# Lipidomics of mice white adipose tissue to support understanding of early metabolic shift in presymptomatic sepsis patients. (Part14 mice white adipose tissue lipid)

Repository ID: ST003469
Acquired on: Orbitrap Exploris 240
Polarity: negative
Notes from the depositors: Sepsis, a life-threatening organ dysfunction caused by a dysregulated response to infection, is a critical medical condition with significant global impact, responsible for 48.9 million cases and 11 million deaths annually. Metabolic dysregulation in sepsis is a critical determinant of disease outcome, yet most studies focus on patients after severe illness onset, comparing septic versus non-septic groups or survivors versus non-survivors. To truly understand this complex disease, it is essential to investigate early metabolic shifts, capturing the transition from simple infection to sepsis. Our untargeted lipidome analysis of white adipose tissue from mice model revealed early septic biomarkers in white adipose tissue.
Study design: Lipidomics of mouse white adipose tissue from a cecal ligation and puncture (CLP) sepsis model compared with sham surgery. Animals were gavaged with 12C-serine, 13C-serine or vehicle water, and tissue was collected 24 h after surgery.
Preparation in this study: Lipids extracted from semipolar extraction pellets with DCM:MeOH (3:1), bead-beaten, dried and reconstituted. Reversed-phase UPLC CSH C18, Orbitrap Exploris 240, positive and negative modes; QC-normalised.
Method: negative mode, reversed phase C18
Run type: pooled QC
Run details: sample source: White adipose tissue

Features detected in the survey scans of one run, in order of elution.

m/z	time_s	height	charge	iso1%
1004.132	548	4.2e5	1	95
943.184	548	2.9e6	1	90
970.203	548	2.6e6	1	87
977.171	548	2.2e6	1	86
461.116	548	1.2e6	1	41
863.162	548	7.5e5	-	-
892.196	548	5.5e5	1	34
933.204	548	5.4e5	-	-
935.202	548	5.4e5	1	58
507.121	548	4.5e5	1	44
1031.158	548	3.7e5	1	36
746.120	548	3.6e5	-	-
981.113	548	3.3e5	-	-
775.597	549	1.5e6	1	43
667.141	549	7.5e5	1	65
745.121	549	4.2e5	-	-
935.112	549	4.0e5	1	86
788.581	549	3.8e5	1	54
1199.029	549	3.4e5	-	-
878.591	549	1.9e6	1	54
957.120	551	8.3e5	1	41
803.127	551	3.9e5	-	-
1198.029	551	3.9e5	-	-
953.122	551	3.1e6	1	96
1134.060	551	3.7e5	1	79
1028.070	551	3.3e5	1	62
801.126	553	5.4e5	1	81
1043.178	553	3.7e5	1	104
748.528	554	2.5e6	1	47
1071.167	554	9.2e5	1	93
210.950	554	5.0e5	-	-
206.973	555	2.7e6	1	5
207.837	555	4.3e5	-	-
256.955	555	4.1e5	-	-
205.840	555	4.1e5	-	-
846.547	556	5.0e5	-	-
215.868	556	4.1e5	-	-
1037.119	559	3.4e5	1	94
221.842	559	4.3e5	-	-
221.025	559	4.2e5	-	-
1056.043	559	3.3e5	1	89
1048.013	560	4.5e5	1	72
1046.015	560	3.4e5	1	82
219.845	562	6.7e5	-	-
838.559	562	3.5e5	1	54
1257.996	567	3.3e5	1	70
960.078	569	4.0e5	1	80
972.106	570	2.3e6	1	62
980.133	570	3.0e6	1	89
970.108	570	1.8e6	1	81
984.134	570	1.3e6	-	-
962.079	570	5.6e5	1	59
1025.203	570	3.7e5	-	-
698.513	571	2.0e6	1	44
879.213	571	7.3e5	1	59
965.210	572	1.2e6	-	-
995.076	572	7.8e5	-	-
985.132	572	4.9e5	1	51
1014.089	572	4.5e5	1	81
1102.251	573	4.6e5	1	86
796.546	573	4.6e5	-	-
1101.251	573	4.1e5	-	-
1042.139	573	3.7e5	-	-
888.537	573	3.6e5	-	-
872.563	574	3.0e6	1	51
795.550	574	4.8e5	-	-
1131.133	574	4.4e5	1	94
1064.492	574	4.1e5	-	-
990.165	574	3.6e6	1	86
983.135	574	1.8e6	-	-
1044.175	574	6.7e5	1	98
856.537	574	5.5e5	1	46
1004.218	574	5.5e5	1	89
1011.122	574	4.8e5	-	-
821.566	574	4.2e5	-	-
995.502	574	3.6e5	1	61
893.200	574	3.4e5	-	-
203.074	574	3.3e5	-	-
202.079	575	2.5e6	1	16
371.066	575	5.6e5	1	34
934.533	576	1.7e6	1	51
746.116	576	8.8e5	-	-
956.121	576	7.4e5	-	-
203.087	576	7.1e5	-	-
934.213	576	6.1e5	-	-
936.207	576	5.5e5	-	-
941.553	576	3.5e5	1	45
863.163	576	3.1e6	-	-
864.163	576	2.9e6	-	-
461.116	576	2.2e6	1	47
807.585	576	1.4e6	1	25
655.068	576	1.2e6	1	63
745.115	576	1.1e6	-	-
794.547	576	1.1e6	-	-
935.208	576	8.2e5	3	105
507.121	576	8.0e5	-	-
667.141	576	7.5e5	1	64
747.115	576	7.2e5	1	61
889.251	576	5.3e5	1	87
849.110	576	4.9e5	-	-
